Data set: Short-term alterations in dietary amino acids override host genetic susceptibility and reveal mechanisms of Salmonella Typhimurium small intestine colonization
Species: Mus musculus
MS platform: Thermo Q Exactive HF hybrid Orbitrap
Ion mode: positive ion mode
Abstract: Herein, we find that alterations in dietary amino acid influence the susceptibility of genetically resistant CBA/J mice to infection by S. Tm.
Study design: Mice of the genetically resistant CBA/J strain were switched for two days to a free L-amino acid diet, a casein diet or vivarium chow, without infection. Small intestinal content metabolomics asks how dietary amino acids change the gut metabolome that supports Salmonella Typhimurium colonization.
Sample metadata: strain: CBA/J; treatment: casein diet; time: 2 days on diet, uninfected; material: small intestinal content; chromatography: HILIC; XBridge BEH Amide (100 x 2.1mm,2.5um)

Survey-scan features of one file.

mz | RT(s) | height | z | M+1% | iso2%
203.9797 | 410 | 6.9e5 | - | - | -
74.0964 | 410 | 3.3e6 | - | - | -
219.0104 | 410 | 6.7e5 | - | - | -
617.2774 | 410 | 6.0e5 | 1 | 26 | -
501.3029 | 411 | 1.1e6 | 1 | 26 | -
176.0918 | 411 | 9.9e5 | 1 | 8 | -
616.8187 | 411 | 1.1e6 | 2 | 67 | -
430.2296 | 412 | 6.4e5 | 1 | 18 | -
247.1400 | 412 | 3.2e6 | 1 | 11 | -
569.4019 | 412 | 6.4e5 | 1 | 32 | -
449.2063 | 412 | 2.0e6 | 1 | 19 | 6
530.2821 | 412 | 1.8e6 | 1 | 22 | -
433.2291 | 412 | 6.0e5 | - | - | -
276.1554 | 414 | 2.6e6 | 1 | 12 | -
240.0359 | 414 | 9.9e5 | 1 | 11 | 12
407.2289 | 414 | 6.3e5 | 1 | 19 | -
678.2939 | 414 | 6.2e5 | - | - | -
74.0964 | 414 | 3.3e6 | - | - | -
402.2346 | 414 | 8.8e5 | 1 | 18 | -
342.1295 | 414 | 1.9e6 | 1 | 17 | -
317.1819 | 414 | 1.5e6 | - | - | -
398.1413 | 414 | 1.2e6 | - | - | -
661.2672 | 414 | 1.2e6 | - | - | -
269.1107 | 414 | 5.6e5 | 1 | 14 | -
229.1184 | 415 | 2.1e6 | 1 | 10 | -
258.1085 | 415 | 1.6e6 | 1 | 10 | -
281.1131 | 415 | 9.6e5 | 1 | 14 | -
298.1373 | 415 | 6.7e5 | 1 | 14 | -
132.0768 | 415 | 2.4e6 | - | - | -
322.2124 | 415 | 9.1e5 | 1 | 21 | -
696.3018 | 415 | 5.5e5 | - | - | -
239.1026 | 415 | 2.0e6 | 1 | 13 | -
355.1974 | 415 | 5.4e5 | - | - | -
278.1169 | 416 | 1.3e6 | - | - | -
268.1267 | 416 | 7.7e5 | - | - | -
373.2808 | 416 | 2.0e6 | 1 | 20 | -
581.3404 | 416 | 1.4e6 | 1 | 29 | -
391.2184 | 416 | 1.1e6 | 1 | 19 | -
348.1763 | 416 | 1.1e6 | - | - | -
430.3022 | 416 | 1.0e6 | 1 | 22 | -
331.1974 | 416 | 8.6e5 | 1 | 14 | -
488.2843 | 416 | 6.3e5 | 2 | 50 | -
133.0801 | 416 | 2.1e6 | - | - | -
354.2133 | 417 | 8.5e5 | 1 | 23 | -
329.1817 | 417 | 7.7e5 | 1 | 18 | -
279.1008 | 417 | 8.0e5 | - | - | -
401.2868 | 417 | 6.0e5 | 1 | 22 | -
333.1765 | 418 | 7.5e5 | 1 | 19 | -
407.2649 | 418 | 6.6e5 | 1 | 22 | -
377.2139 | 418 | 6.6e5 | 1 | 18 | -
74.0964 | 419 | 3.3e6 | - | - | -
133.0737 | 419 | 2.8e6 | - | - | -
237.0902 | 419 | 8.0e5 | - | - | -
290.1708 | 419 | 2.8e6 | 1 | 14 | -
217.1295 | 419 | 6.3e5 | - | - | -
90.0552 | 419 | 2.8e6 | - | - | -
219.1339 | 419 | 2.1e6 | 1 | 12 | -
389.2027 | 419 | 1.2e6 | - | - | -
460.2397 | 419 | 9.1e5 | - | - | -
421.2400 | 419 | 8.1e5 | - | - | -
320.1813 | 420 | 1.1e6 | 1 | 16 | -
390.1866 | 420 | 8.7e5 | 1 | 18 | -
285.1279 | 420 | 6.0e5 | - | - | -
525.2849 | 421 | 2.1e6 | 1 | 18 | -
154.0586 | 421 | 1.4e6 | - | - | -
697.2486 | 421 | 7.9e5 | 1 | 31 | -
131.6930 | 421 | 9.3e5 | - | - | -
132.4620 | 421 | 9.2e5 | - | - | -
136.0481 | 421 | 8.4e5 | - | - | -
455.2397 | 421 | 8.3e5 | 1 | 32 | -
423.2710 | 421 | 3.3e6 | 1 | 24 | 4
114.0661 | 421 | 1.6e6 | 1 | 6 | -
376.1903 | 421 | 8.4e5 | - | - | -
264.1433 | 421 | 8.3e5 | 1 | 13 | -
688.3820 | 422 | 1.0e6 | 2 | 75 | -
74.0964 | 422 | 3.2e6 | - | - | -
318.1657 | 422 | 1.9e6 | 1 | 16 | -
205.1183 | 422 | 3.2e6 | - | - | -
132.0796 | 423 | 2.2e6 | - | - | -
198.0889 | 424 | 4.0e6 | 1 | 6 | -
387.2710 | 424 | 8.9e5 | 1 | 20 | -
448.2511 | 424 | 6.5e5 | 1 | 23 | -
642.8994 | 424 | 5.8e5 | - | - | -
685.4602 | 425 | 1.2e6 | 1 | 49 | 12
110.0269 | 425 | 9.1e5 | - | - | -
461.2239 | 425 | 1.0e6 | 1 | 23 | -
396.1764 | 425 | 9.2e5 | 1 | 20 | -
643.4010 | 425 | 5.4e5 | 2 | 48 | -
521.8056 | 425 | 8.6e5 | 1 | 25 | -
343.1973 | 425 | 7.6e5 | - | - | -
541.2979 | 425 | 5.6e5 | 1 | 34 | -
545.7968 | 426 | 1.2e6 | - | - | -
550.2506 | 426 | 7.8e5 | 1 | 35 | -
472.2400 | 426 | 5.6e5 | 1 | 21 | -
246.1447 | 426 | 1.6e6 | - | - | -
264.1011 | 426 | 1.2e6 | 1 | 12 | -
373.2079 | 426 | 6.0e5 | - | - | -
345.2130 | 426 | 5.7e5 | - | - | -
894.5200 | 426 | 8.3e5 | 1 | 24 | -
349.1538 | 426 | 6.4e5 | - | - | -
